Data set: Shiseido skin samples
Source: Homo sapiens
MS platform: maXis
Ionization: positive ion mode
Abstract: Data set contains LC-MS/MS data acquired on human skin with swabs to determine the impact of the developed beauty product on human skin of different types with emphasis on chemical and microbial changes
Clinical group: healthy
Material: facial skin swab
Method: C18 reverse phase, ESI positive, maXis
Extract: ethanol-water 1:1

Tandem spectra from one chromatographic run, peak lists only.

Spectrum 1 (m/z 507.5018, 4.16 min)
++ [5-25%] | 161.0180,176.8978,241.9587,322.3920,333.8918,387.9772,388.8966,466.5096
++++ [60-100%] | 498.4896,507.4993

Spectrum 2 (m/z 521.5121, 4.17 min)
++ [5-25%] | 247.9515,250.9133,404.4909,440.8497,495.7278,507.4047,515.8168,519.0096
++++ [60-100%] | 498.4907,507.5016

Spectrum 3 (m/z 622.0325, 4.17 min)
++ [5-25%] | 227.9263,384.8159,408.3807,477.9840,533.3113,564.3030
+++ [25-60%] | 440.8516,574.8909,581.3764
++++ [60-100%] | 622.0328

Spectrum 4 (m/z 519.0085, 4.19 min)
++ [5-25%] | 342.9135,350.9720,449.8224,457.9613
+++ [25-60%] | 386.4664,480.4763,508.5152,511.0242
++++ [60-100%] | 498.4957,507.4959

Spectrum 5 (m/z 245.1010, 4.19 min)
++ [5-25%] | 84.0419,157.0599
++++ [60-100%] | 245.0989

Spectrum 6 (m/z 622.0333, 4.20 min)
++ [5-25%] | 221.1363,315.8414,400.3680,437.8307,446.8708,468.3275,477.9821,494.9765,513.3008
++++ [60-100%] | 622.0317

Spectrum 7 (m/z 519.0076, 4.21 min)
++ [5-25%] | 95.0116,250.9127,510.9981,511.9489,512.0120,513.2760,516.5037
+++ [25-60%] | 498.4883,499.0015
++++ [60-100%] | 507.4989

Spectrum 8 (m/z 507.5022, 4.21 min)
+++ [25-60%] | 89.0580,177.9870,218.1035,312.9191,339.9405,378.8845,408.8295,446.8212
++++ [60-100%] | 498.4893,507.5023

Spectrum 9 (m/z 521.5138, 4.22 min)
+++ [25-60%] | 253.9070,320.9318,368.9765,469.1497,498.4967,498.9981,508.0013,508.0457,511.9101
++++ [60-100%] | 507.5039

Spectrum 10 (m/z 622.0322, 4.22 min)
++ [5-25%] | 293.3269,363.3428,385.8144,405.7656,437.9713,497.4733,503.8127,537.5359,558.0120
++++ [60-100%] | 622.0268

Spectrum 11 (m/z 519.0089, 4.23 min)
++ [5-25%] | 247.9324,423.2999,440.3207,442.4828,459.2762,479.8844,510.0171,510.4987
+++ [25-60%] | 498.5018
++++ [60-100%] | 507.4975

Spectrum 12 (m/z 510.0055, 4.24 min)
++ [5-25%] | 180.1067,188.9817,344.8878,404.9877,458.9516,490.8431
+++ [25-60%] | 404.4919,498.5046,508.0052
++++ [60-100%] | 507.5043

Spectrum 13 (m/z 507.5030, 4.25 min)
+++ [25-60%] | 285.8265,292.9713,395.9875,416.4799,464.8743,474.9405,479.2987,488.9804
++++ [60-100%] | 498.4968,507.5101

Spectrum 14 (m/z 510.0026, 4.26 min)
++ [5-25%] | 293.8116,309.8552,441.9946,444.8622,451.5132,488.5227,498.5064,499.0068,508.0209
++++ [60-100%] | 507.4955

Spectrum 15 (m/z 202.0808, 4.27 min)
++ [5-25%] | 186.1026
+++ [25-60%] | 167.9944,178.9998,183.1442,186.0084,186.0749
++++ [60-100%] | 111.1156,141.9594,165.1385,184.0202

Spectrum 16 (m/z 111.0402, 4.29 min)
++++ [60-100%] | 77.9971,88.0238,92.9823

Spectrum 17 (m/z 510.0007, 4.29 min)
++ [5-25%] | 163.9343,246.8610,348.9831,420.8127,444.8376,490.8120,498.6060,507.9898
+++ [25-60%] | 498.4967
++++ [60-100%] | 507.4998

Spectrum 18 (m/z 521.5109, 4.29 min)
++ [5-25%] | 384.8331,389.8328,412.9092,498.8706
+++ [25-60%] | 426.5090,498.4911,498.5164,503.8259
++++ [60-100%] | 507.5051,507.9977

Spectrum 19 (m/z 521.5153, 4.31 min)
++ [5-25%] | 230.9252,288.9474,294.9696,395.4831,398.3109,453.9470
+++ [25-60%] | 248.9261,451.4904,508.0050
++++ [60-100%] | 507.4942

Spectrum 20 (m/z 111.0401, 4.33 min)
++ [5-25%] | 98.9809
+++ [25-60%] | 96.0098,100.0314
++++ [60-100%] | 88.0224,99.0199

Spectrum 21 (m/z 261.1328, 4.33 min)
+ [0-5%] | 232.9888
++ [5-25%] | 127.1202,146.0281,175.1386,181.0156,197.9234,243.9502,259.1471
++++ [60-100%] | 261.1337

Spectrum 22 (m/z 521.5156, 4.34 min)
++ [5-25%] | 333.8164,359.8750,500.0186,500.3397
+++ [25-60%] | 313.3714,433.9477,498.4867,498.9993,509.4833
++++ [60-100%] | 507.4942

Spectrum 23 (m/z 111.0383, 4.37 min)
+++ [25-60%] | 91.0299,96.0099,99.0140,100.0330
++++ [60-100%] | 97.0282

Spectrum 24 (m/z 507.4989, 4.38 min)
++ [5-25%] | 118.9922,381.9827,395.4865,396.4881,404.4828,453.3124,468.8463
+++ [25-60%] | 505.3268
++++ [60-100%] | 498.4931,507.4950

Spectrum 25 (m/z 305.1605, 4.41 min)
++ [5-25%] | 216.9190
+++ [25-60%] | 173.1595,286.9409
++++ [60-100%] | 211.0264,227.9947

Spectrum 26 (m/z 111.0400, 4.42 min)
+++ [25-60%] | 87.0054,91.0263,96.9955,99.0147
++++ [60-100%] | 88.0242

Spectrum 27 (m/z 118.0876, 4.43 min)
++ [5-25%] | 100.9972
++++ [60-100%] | 118.0852

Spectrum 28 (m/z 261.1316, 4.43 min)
++ [5-25%] | 121.0333,194.9415,202.9546,227.0991,242.9480,245.1713,246.9215,253.9682,259.2279
++++ [60-100%] | 261.1310

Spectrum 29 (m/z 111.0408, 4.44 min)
++ [5-25%] | 88.0456,88.1250,109.0320,109.1060
+++ [25-60%] | 74.9762,91.0264,96.0098,99.0133
++++ [60-100%] | 87.0038,88.0248

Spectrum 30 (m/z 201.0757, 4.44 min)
++ [5-25%] | 193.9451
++++ [60-100%] | 201.0748

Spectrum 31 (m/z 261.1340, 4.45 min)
++ [5-25%] | 164.9285,202.9581,205.9740,248.9366
++++ [60-100%] | 261.1320

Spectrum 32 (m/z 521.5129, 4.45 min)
++ [5-25%] | 112.9938,260.8587,299.9338,322.9666,440.3359,468.8882,472.5077
+++ [25-60%] | 498.4920,508.0066
++++ [60-100%] | 507.4984

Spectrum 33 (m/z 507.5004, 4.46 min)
++ [5-25%] | 267.8494,340.2001,389.3183,403.9577,408.8664,489.9148
+++ [25-60%] | 343.8578,383.3537,498.4893
++++ [60-100%] | 507.4973

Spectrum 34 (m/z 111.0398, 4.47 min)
++ [5-25%] | 79.0157
+++ [25-60%] | 88.0230,91.0274,92.9411,100.0291,101.8730
++++ [60-100%] | 97.0305,99.0134

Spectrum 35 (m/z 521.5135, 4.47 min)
+++ [25-60%] | 351.8488,395.4792,404.8509,452.1621,489.2753,498.7054,499.4894
++++ [60-100%] | 498.4994,507.4836,508.0020

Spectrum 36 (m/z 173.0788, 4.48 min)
+ [0-5%] | 149.9350,161.1020
++ [5-25%] | 120.0320,150.9398,154.9678,155.1474,156.9600,156.9827
++++ [60-100%] | 173.0776

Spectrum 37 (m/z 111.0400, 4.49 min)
++ [5-25%] | 87.0826,96.0122
+++ [25-60%] | 87.0058,98.0273,99.0136,105.0129
++++ [60-100%] | 88.0228

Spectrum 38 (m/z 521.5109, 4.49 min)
+++ [25-60%] | 229.7942,230.9668,348.8080,490.1175,498.5885,508.5011,519.0127
++++ [60-100%] | 498.4915,498.9953,507.5024

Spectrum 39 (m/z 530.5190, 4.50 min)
++ [5-25%] | 262.9189,368.8304,422.8186,430.9842
+++ [25-60%] | 188.0261,342.9187,445.4787,498.5021,507.9807
++++ [60-100%] | 507.5015

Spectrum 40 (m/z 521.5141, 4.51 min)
++ [5-25%] | 267.0039,380.8509,474.8187,482.8628,498.9864,508.0016,516.5116,517.0120
+++ [25-60%] | 498.4857
++++ [60-100%] | 507.4998

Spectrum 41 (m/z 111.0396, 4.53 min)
+++ [25-60%] | 79.0191,96.0126,97.0328,100.0290
++++ [60-100%] | 88.0218

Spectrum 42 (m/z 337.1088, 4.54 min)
+++ [25-60%] | 188.9198,207.0560,250.9610,309.8559,324.3656,335.2051
++++ [60-100%] | 201.0734,297.9251,329.8775

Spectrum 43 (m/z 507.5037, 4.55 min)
+++ [25-60%] | 301.9007,340.4002,365.9455,404.4813,433.9399,488.9753,498.5765,499.0009,505.3313
++++ [60-100%] | 498.4914

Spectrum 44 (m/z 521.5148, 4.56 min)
++ [5-25%] | 188.9837,268.9240,421.8608,470.7917,508.0017,509.4975,510.0042
+++ [25-60%] | 498.4887,516.5053
++++ [60-100%] | 507.5022

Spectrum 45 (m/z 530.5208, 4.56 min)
+++ [25-60%] | 136.0077,327.8641,358.9905,421.3986,422.8522,446.7795,455.6654,474.8097,499.5006
++++ [60-100%] | 507.4906

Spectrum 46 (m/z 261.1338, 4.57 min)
+++ [25-60%] | 222.9208
++++ [60-100%] | 233.0576

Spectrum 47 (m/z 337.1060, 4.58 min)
++ [5-25%] | 103.0730,161.0205,189.0733,294.9386,299.9166,308.9062,309.0126,314.8992,335.1727
++++ [60-100%] | 337.1080

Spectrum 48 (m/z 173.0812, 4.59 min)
++ [5-25%] | 148.0552
+++ [25-60%] | 116.9944
++++ [60-100%] | 173.0799

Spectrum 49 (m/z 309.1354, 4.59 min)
++ [5-25%] | 288.1210
+++ [25-60%] | 194.9108
++++ [60-100%] | 261.9551,281.0105,307.1293,307.1594

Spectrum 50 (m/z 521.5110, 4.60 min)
++ [5-25%] | 353.3763,443.3570,480.4798,498.9437
+++ [25-60%] | 498.4846,498.9958,507.9901,516.5117,516.5814
++++ [60-100%] | 507.5051

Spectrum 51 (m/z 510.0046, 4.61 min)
++ [5-25%] | 191.0125,284.1829,321.9312,332.8419,404.4952,508.1428
+++ [25-60%] | 282.8557,507.4500
++++ [60-100%] | 498.4962,507.5005

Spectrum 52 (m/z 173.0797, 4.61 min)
++ [5-25%] | 134.0546,137.9694,156.9675
+++ [25-60%] | 124.9718,138.9542
++++ [60-100%] | 173.0778

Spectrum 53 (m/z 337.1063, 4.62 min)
++ [5-25%] | 163.0395,224.8958,289.2036,297.8754,309.8069,320.8837,320.9880,321.8925,326.9179
++++ [60-100%] | 337.1034

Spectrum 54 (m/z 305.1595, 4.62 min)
+ [0-5%] | 135.9607
++ [5-25%] | 111.1155,231.9286,233.9039,252.9564,255.2276,257.9285,285.0667,287.1242
++++ [60-100%] | 305.1568

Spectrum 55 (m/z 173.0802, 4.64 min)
++ [5-25%] | 142.9851
++++ [60-100%] | 173.0793

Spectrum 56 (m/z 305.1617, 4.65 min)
+ [0-5%] | 217.0077
++ [5-25%] | 233.9827,242.1278,247.0913,303.1740,303.2255
+++ [25-60%] | 246.0798
++++ [60-100%] | 245.0784

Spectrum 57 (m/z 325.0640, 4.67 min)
+++ [25-60%] | 121.0978,130.0059,225.0424,243.0543,251.0499,275.1493,290.8898,309.9534
++++ [60-100%] | 269.0350,325.0621

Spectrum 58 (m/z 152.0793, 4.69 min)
++++ [60-100%] | 138.9351,147.0231

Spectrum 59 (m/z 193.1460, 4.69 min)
++ [5-25%] | 84.0807,93.0694,96.0859,147.0943,150.9364
+++ [25-60%] | 138.1282
++++ [60-100%] | 82.0649,83.0740,174.9713,176.9805

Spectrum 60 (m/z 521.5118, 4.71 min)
++ [5-25%] | 185.0838,235.8633,320.9133,372.7986,427.3260,451.4984,516.9966
+++ [25-60%] | 337.8327,498.4911
++++ [60-100%] | 507.4987
